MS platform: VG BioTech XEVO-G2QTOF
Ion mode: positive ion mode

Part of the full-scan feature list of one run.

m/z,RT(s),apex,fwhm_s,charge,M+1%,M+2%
451.247,346,1.1e4,6,-,-,-
532.208,347,1.0e4,4,1,37,-
1017.467,347,3.0e3,4,-,-,-
170.089,347,6.1e3,10,-,-,-
549.216,347,1.0e4,7,1,31,-
569.229,347,8.5e3,9,1,19,-
1035.476,347,5.2e3,6,1,65,-
1134.441,347,3.3e3,2,1,53,-
469.258,347,1.3e4,8,-,-,-
415.226,347,4.4e3,4,-,-,-
1071.497,348,1.2e4,8,1,63,-
1151.454,348,7.6e3,7,-,-,-
567.226,348,6.8e4,10,-,-,-
381.137,348,4.8e3,9,1,22,8
470.262,348,4.2e3,8,-,-,-
1169.465,348,4.8e4,8,1,67,34
1053.487,348,8.0e3,7,1,61,-
568.230,349,2.3e4,9,-,-,-
439.284,349,5.9e3,3,1,29,-
1133.444,349,5.6e3,6,-,-,-
1153.458,349,2.5e3,6,-,-,-
169.086,349,5.4e4,11,-,-,-
765.371,349,3.4e3,3,1,38,-
705.348,349,3.3e3,3,1,37,18
1134.447,349,3.4e3,4,-,-,-
123.080,350,8.2e3,10,1,10,-
1152.457,350,4.7e3,6,-,-,-
125.096,350,9.7e3,10,-,-,-
1089.508,350,2.0e4,7,1,60,26
487.269,350,7.1e3,9,-,-,-
488.273,351,2.4e3,5,1,24,-
449.232,353,5.7e3,3,1,32,-
1073.509,353,4.5e3,3,-,-,-
1073.502,355,2.3e3,1,-,-,-
283.169,358,8.3e3,3,1,23,-
502.279,358,3.0e3,3,1,33,-
265.159,358,2.8e3,3,1,20,-
530.311,358,2.6e3,3,1,36,-
600.295,358,2.5e3,3,-,-,-
459.310,359,2.9e3,2,1,28,7
423.288,359,2.7e3,3,-,-,-
441.300,359,4.3e3,3,-,-,-
125.096,362,4.4e3,4,1,13,-
282.157,362,2.3e3,3,-,-,-
487.261,362,3.0e3,4,-,-,-
169.086,362,3.2e4,4,-,-,-
123.080,362,4.0e3,3,-,-,-
281.154,362,1.1e4,3,-,-,-
1005.520,362,4.7e4,3,1,64,23
485.253,362,4.5e4,3,1,31,-
299.164,362,1.4e4,3,-,-,-
1043.468,362,2.5e3,2,1,62,27
467.242,362,4.2e3,4,1,34,-
548.323,362,3.7e3,4,-,-,-
1008.531,362,3.0e3,3,-,-,-
1043.479,362,2.6e3,3,1,60,-
449.232,362,6.6e3,3,1,31,-
170.089,362,3.8e3,3,-,-,-
300.168,362,2.8e3,3,-,-,-
969.500,362,2.4e3,2,-,-,-
211.133,363,4.3e3,3,-,-,-
520.291,363,2.6e3,5,1,37,-
283.169,368,4.7e3,3,1,24,-
469.256,369,3.0e3,4,1,26,6
451.246,369,3.3e3,4,-,-,-
397.131,370,2.4e3,4,-,-,-
567.226,370,1.3e4,4,1,30,-
549.216,370,9.7e3,4,-,-,-
550.219,371,2.8e3,4,-,-,-
485.254,373,4.7e3,4,1,32,-
169.086,374,1.7e4,5,1,11,-
471.275,374,3.9e3,4,-,-,-
1137.477,374,3.4e3,3,1,59,26
123.080,374,2.6e3,4,-,-,-
551.232,374,7.1e3,4,1,33,-
125.096,374,3.0e3,4,-,-,-
1057.527,374,2.6e3,3,-,-,-
707.365,378,1.1e4,3,-,-,-
708.368,379,4.1e3,3,1,28,-
285.185,381,2.5e3,2,1,27,-
453.263,381,3.5e3,3,-,-,-
613.302,383,3.7e3,3,1,38,-
267.174,383,2.3e3,4,1,23,-
451.248,384,1.5e4,3,1,29,-
504.296,384,2.4e3,3,1,34,-
469.259,384,5.8e3,3,-,-,-
433.237,384,4.7e3,3,1,35,-
283.169,384,5.9e3,3,-,-,-
973.533,384,3.3e3,3,-,-,-
415.227,384,2.2e3,3,-,-,-
515.211,386,3.7e3,4,-,-,-
423.289,387,2.6e3,3,-,-,-
454.267,391,2.9e3,2,-,-,-
417.243,391,2.8e3,2,1,29,-
435.253,391,2.4e4,3,1,31,7
267.174,391,9.8e3,3,1,19,2
941.541,391,5.5e3,2,1,58,-
311.201,391,4.1e3,3,-,-,-
472.279,391,2.3e3,3,1,19,-
293.190,391,8.1e3,3,1,25,2
471.275,392,7.2e3,2,-,-,-
453.263,392,9.1e3,4,-,-,-
265.159,392,2.7e3,4,-,-,-
941.553,392,3.2e3,1,-,-,-
283.170,393,2.4e3,4,1,21,-
454.268,393,2.3e3,2,-,-,-
451.248,398,8.2e3,3,-,-,-
259.206,398,3.0e3,3,-,-,-
469.259,398,3.5e3,4,1,30,-
433.238,399,3.6e3,3,1,32,-
452.251,399,2.4e3,2,-,-,-
283.169,399,3.6e3,3,1,21,-
453.262,400,2.3e3,4,1,28,8
217.195,401,3.8e3,3,1,18,-
671.354,402,2.3e3,1,-,-,-
425.296,402,5.8e3,4,1,15,-
273.221,402,2.9e3,4,-,-,-
767.405,402,5.6e3,4,-,-,-
794.434,403,4.0e3,3,1,48,14
255.211,403,5.3e3,3,-,-,-
423.289,403,1.1e5,4,1,31,-
689.354,403,7.0e4,4,1,42,11
405.278,403,1.2e4,4,1,32,-
441.300,403,6.1e3,4,1,28,-
671.344,403,2.7e3,2,-,-,-
749.375,403,6.0e4,3,1,45,13
1497.739,403,3.2e4,2,1,86,42
169.086,403,7.3e3,4,-,-,-
766.402,403,1.3e4,4,-,-,-
787.332,403,4.8e3,4,1,43,20
525.210,407,1.1e4,4,1,24,11
449.232,407,8.7e3,3,1,30,-
203.179,407,5.8e3,3,-,-,-
290.087,407,3.7e3,3,-,-,-
151.148,407,2.7e3,4,-,-,-
231.050,407,4.8e3,3,1,9,-
127.039,407,3.5e3,3,1,8,-
249.061,407,3.3e3,4,-,-,-
467.242,407,3.2e3,3,1,33,-
532.312,407,2.9e3,4,1,25,8
283.169,407,4.6e3,4,1,20,-
509.235,408,2.5e3,4,-,-,-
599.323,408,2.9e3,3,-,-,-
437.268,409,9.6e3,4,-,-,-
419.258,409,2.5e3,3,-,-,-
438.272,409,2.9e3,4,-,-,-
453.263,409,3.4e3,4,1,35,-
267.174,410,4.1e3,6,1,22,-
425.304,412,2.3e3,2,-,-,-
1013.490,412,2.5e3,6,-,-,-
974.621,413,2.3e3,1,-,-,-
974.436,413,2.8e3,3,-,-,-
1018.590,413,2.7e3,4,1,65,20
1002.493,413,5.3e3,5,-,-,-
533.331,413,2.8e3,5,1,23,-
470.262,413,3.9e4,5,1,20,-
937.511,413,2.1e4,3,1,58,-
1459.793,413,1.4e4,3,-,-,-
758.363,413,3.8e3,5,-,-,-
974.630,413,3.5e3,3,-,-,-
266.162,413,2.9e3,5,-,-,-
283.170,414,4.3e4,5,1,21,3
301.180,414,2.6e4,5,1,21,-
957.526,414,5.1e3,3,-,-,-
1461.798,414,5.9e3,3,-,-,-
973.531,414,5.9e5,3,1,59,19
469.259,414,1.2e5,5,-,-,-
169.086,414,5.3e4,5,1,11,-
123.080,414,8.5e3,5,1,12,-
415.227,414,4.3e3,5,-,-,-
173.096,414,2.4e3,5,-,-,-
955.521,414,2.3e4,3,1,60,-
433.237,414,2.0e4,5,1,32,-
451.248,414,1.6e4,5,1,31,-
125.096,414,1.1e4,5,1,11,-
1001.492,414,5.4e3,5,2,108,-
939.519,414,4.9e3,4,1,28,-
265.159,414,1.3e4,5,-,-,-
1011.488,414,9.7e3,7,-,-,-
532.328,414,8.9e3,5,-,-,-
919.501,414,2.4e3,3,1,68,-
1460.797,414,1.2e4,3,-,-,-
1002.992,414,3.8e3,5,-,-,-
758.863,415,3.3e3,5,-,-,-
993.005,415,2.2e3,4,1,30,-
1003.493,415,2.5e3,4,-,-,-
759.363,415,2.5e3,6,-,-,-
1012.491,415,5.9e3,6,-,-,-
525.226,416,3.8e3,8,1,32,-
504.296,417,4.3e3,9,-,-,-
283.606,417,2.7e3,2,2,26,-
447.217,419,1.6e4,3,-,-,-
448.221,419,4.7e3,3,1,25,-
465.227,419,4.4e3,3,1,31,-
267.175,419,8.7e3,5,-,-,-
975.558,420,2.3e3,3,-,-,-
435.253,421,3.5e3,4,-,-,-
488.301,421,3.2e3,3,1,29,6
267.175,427,4.9e3,4,1,20,-
485.254,429,3.3e3,3,1,32,-
453.263,430,2.2e3,4,-,-,-
508.218,433,2.4e3,5,-,-,-
451.248,434,1.6e4,5,-,-,-
415.226,434,1.4e4,4,-,-,-
507.214,434,7.4e3,5,-,-,-
486.285,434,1.1e4,5,1,33,-
975.465,434,5.3e3,4,1,60,31
514.316,434,4.6e3,7,1,33,7
281.153,434,2.3e3,4,1,30,-
433.237,434,6.6e4,4,1,32,6
954.536,434,8.0e3,4,1,60,20
397.215,434,2.6e3,3,1,28,-
452.251,434,4.4e3,4,-,-,-
416.230,434,4.3e3,4,-,-,-
265.159,440,2.8e3,6,-,-,-
283.169,440,8.4e3,4,-,-,-
954.537,440,2.4e3,3,-,-,-
284.614,443,2.3e3,4,-,-,-
977.562,443,5.9e3,3,-,-,-
527.241,443,2.6e3,4,1,34,-
417.243,443,2.3e3,4,-,-,-
435.253,443,3.9e4,4,1,31,-
267.175,443,1.5e4,4,-,-,-
941.542,443,5.6e3,3,1,71,-
311.201,443,1.6e4,4,1,24,2
978.566,443,3.3e3,2,1,39,7
293.190,444,9.6e3,4,1,26,-
268.178,444,3.1e3,4,1,25,-
1015.519,444,3.0e3,3,1,59,26
453.264,444,1.2e4,3,1,30,6
471.274,444,6.6e3,3,-,-,-
437.260,444,2.4e3,3,-,-,-
177.055,447,2.3e3,4,1,15,-
496.275,454,2.3e3,4,-,-,-
497.272,454,8.7e3,5,-,-,-
498.275,455,2.7e3,4,1,21,-
453.263,459,2.7e3,4,1,33,-
451.248,467,5.1e3,4,-,-,-
454.265,477,2.2e3,1,1,21,-
509.231,477,3.4e3,4,-,-,-
125.096,477,2.4e3,3,-,-,-
169.086,478,1.3e4,4,-,-,-
979.497,478,5.3e3,3,1,62,-
941.542,478,1.9e4,3,1,61,18
285.185,478,1.1e4,4,1,20,3
453.264,478,1.3e4,4,1,31,6
417.243,478,2.3e3,3,1,28,-
267.175,478,7.0e3,4,1,20,-
488.301,478,3.5e3,5,-,-,-
449.233,487,1.4e4,4,1,31,-
467.243,487,3.1e3,4,1,29,-
437.268,489,5.5e3,4,-,-,-
419.258,489,2.9e3,3,-,-,-
472.306,489,3.2e3,3,-,-,-
269.189,489,2.2e3,2,1,19,-
283.169,490,3.9e3,4,-,-,-
453.263,490,5.3e3,5,-,-,-
435.254,490,4.7e3,4,1,32,-
486.285,491,3.7e3,5,1,33,-
353.269,503,5.8e3,4,1,28,3
417.243,509,3.3e3,3,1,25,-
476.278,509,1.2e4,4,1,26,-
498.322,510,2.5e3,6,-,-,-
518.324,511,7.9e4,4,1,31,-
267.174,513,2.7e3,4,-,-,-
518.324,522,6.9e3,4,-,-,-
479.296,544,4.5e3,4,-,-,-
478.292,545,1.8e4,4,-,-,-
337.273,545,2.9e3,3,1,23,-
520.339,548,9.6e4,4,1,31,6
353.269,551,8.5e3,4,1,24,5
261.221,551,2.4e3,4,1,23,-
478.292,557,2.7e3,4,-,-,-
520.340,558,9.0e3,5,1,31,5
522.356,594,2.9e3,4,-,-,-
493.388,634,4.2e3,4,1,32,3
475.378,634,9.6e3,4,-,-,-
457.367,634,5.2e3,4,-,-,-
476.381,634,3.2e3,2,-,-,-
538.446,634,3.2e3,5,-,-,-
112.018,643,2.6e3,47,-,-,-
111.020,644,6.3e3,97,-,-,-
607.255,647,5.5e3,4,-,-,-
606.247,648,2.5e3,4,-,-,-
267.269,654,7.9e3,6,-,-,-
279.232,654,2.4e3,3,1,16,-
538.448,656,5.7e3,2,-,-,-
493.390,656,5.7e3,3,-,-,-
458.371,656,3.3e3,2,1,18,-
475.378,656,3.1e4,3,-,-,-
531.346,657,1.2e4,3,-,-,-
449.326,657,2.3e3,4,1,37,-
476.382,657,1.1e4,4,1,17,-
457.368,657,1.0e4,6,-,-,-
505.292,657,5.8e3,3,-,-,-
431.316,657,1.1e4,3,1,28,-
532.349,657,3.8e3,2,1,33,-
413.305,657,2.5e3,4,-,-,-
283.263,658,6.0e3,9,-,-,-
458.370,659,2.7e3,2,-,-,-
520.436,659,5.9e3,3,-,-,-
466.353,659,3.7e3,2,-,-,-
513.335,659,1.7e4,3,1,35,14
492.405,659,1.1e4,3,1,39,-
487.282,659,8.8e3,3,1,29,10
439.357,659,3.2e3,3,-,-,-
494.386,660,2.3e3,2,1,30,-
536.433,660,2.5e3,2,-,-,-
545.432,660,3.1e3,3,1,39,-
638.270,660,4.8e3,2,-,-,-
637.266,661,1.2e4,3,-,-,-
636.257,661,4.0e3,2,-,-,-
338.342,662,7.3e3,4,-,-,-
609.272,663,6.2e3,2,-,-,-
256.263,664,4.3e3,2,-,-,-
270.279,665,2.8e3,2,1,13,-
620.264,665,7.6e3,4,-,-,-
659.226,666,2.5e3,3,-,-,-
621.271,666,7.3e4,3,1,41,10
1241.533,666,5.0e3,2,1,75,25
282.279,667,2.8e3,2,1,23,-
190.957,668,4.0e3,109,-,-,-
609.272,668,7.1e3,3,1,39,-
188.957,668,4.6e3,95,-,-,-
149.930,668,3.5e3,91,-,-,-
147.931,668,3.9e3,109,-,-,-
224.165,669,3.9e3,24,-,-,-
623.290,671,2.9e3,2,1,44,38
592.269,671,9.1e3,4,-,-,-
637.268,671,3.3e3,3,1,40,17
591.261,671,2.8e3,3,-,-,-
593.277,671,1.4e5,3,1,40,9
631.233,671,2.3e3,3,1,31,-
271.275,672,3.3e3,3,-,-,-
101.071,674,3.3e3,56,1,6,-
338.342,677,4.3e3,4,-,-,-
505.293,678,4.7e3,4,1,34,11
475.378,678,3.9e3,3,-,-,-
531.345,678,5.6e3,3,1,41,-
431.315,678,3.0e3,3,-,-,-
623.287,679,5.5e3,2,1,37,-
525.226,681,2.6e3,3,-,-,-
525.224,681,2.7e3,2,-,-,-
645.247,684,5.7e3,4,1,40,-
607.291,684,8.4e4,3,1,42,10
606.284,685,4.4e3,3,-,-,-
429.240,689,3.2e3,4,1,28,15
281.295,689,3.5e3,4,1,20,-
391.284,690,4.2e3,4,-,-,-
525.225,702,2.6e3,14,-,-,-
338.342,713,6.4e3,3,1,23,2
465.335,726,2.5e3,5,1,29,-
142.122,766,5.4e3,6,-,-,-
251.139,766,2.8e3,1,-,-,-
184.985,767,6.4e4,0,1,6,41
140.995,767,1.8e4,0,-,-,-
139.987,767,1.6e4,0,-,-,-
143.958,767,8.5e3,0,-,-,-
90.506,767,6.9e3,1,-,-,-
142.990,767,6.8e3,0,-,-,-
141.983,767,6.4e3,0,-,-,-
433.146,767,5.5e3,1,-,-,-
151.035,767,5.3e3,1,-,-,-
365.107,767,4.8e3,1,-,-,-
188.978,767,3.4e3,0,-,-,-
145.953,767,3.0e3,1,-,-,-
112.519,767,2.9e3,1,-,-,-
91.503,767,2.9e3,1,-,-,-
441.115,767,2.5e3,1,-,-,-
381.079,767,1.9e4,1,1,14,7
106.086,767,3.7e3,1,-,-,-
223.988,767,5.7e3,2,1,23,7
365.104,767,3.3e3,1,-,-,-
182.962,767,3.2e3,2,-,-,-
186.981,768,1.2e4,2,-,-,-
143.958,768,4.9e3,1,-,-,-
141.983,768,4.6e3,2,-,-,-
182.985,768,2.6e3,2,1,14,-
130.050,768,2.3e3,2,-,-,-
90.506,768,8.9e3,2,-,-,-
140.995,768,8.2e3,2,-,-,-
113.016,768,3.6e3,3,-,-,-
142.990,768,3.4e3,2,-,-,-
112.519,768,3.4e3,2,-,-,-
91.504,768,3.3e3,2,-,-,-
111.020,768,5.1e4,3,-,-,-
112.018,768,2.1e4,3,-,-,-
139.988,768,1.1e4,2,-,-,-
111.521,768,6.6e3,2,-,-,-
110.020,780,6.0e3,10,-,-,-
182.985,781,4.0e3,14,-,-,-
113.963,782,2.4e3,21,-,-,-
130.966,791,3.5e3,27,1,7,-
158.961,791,6.8e3,31,-,-,-
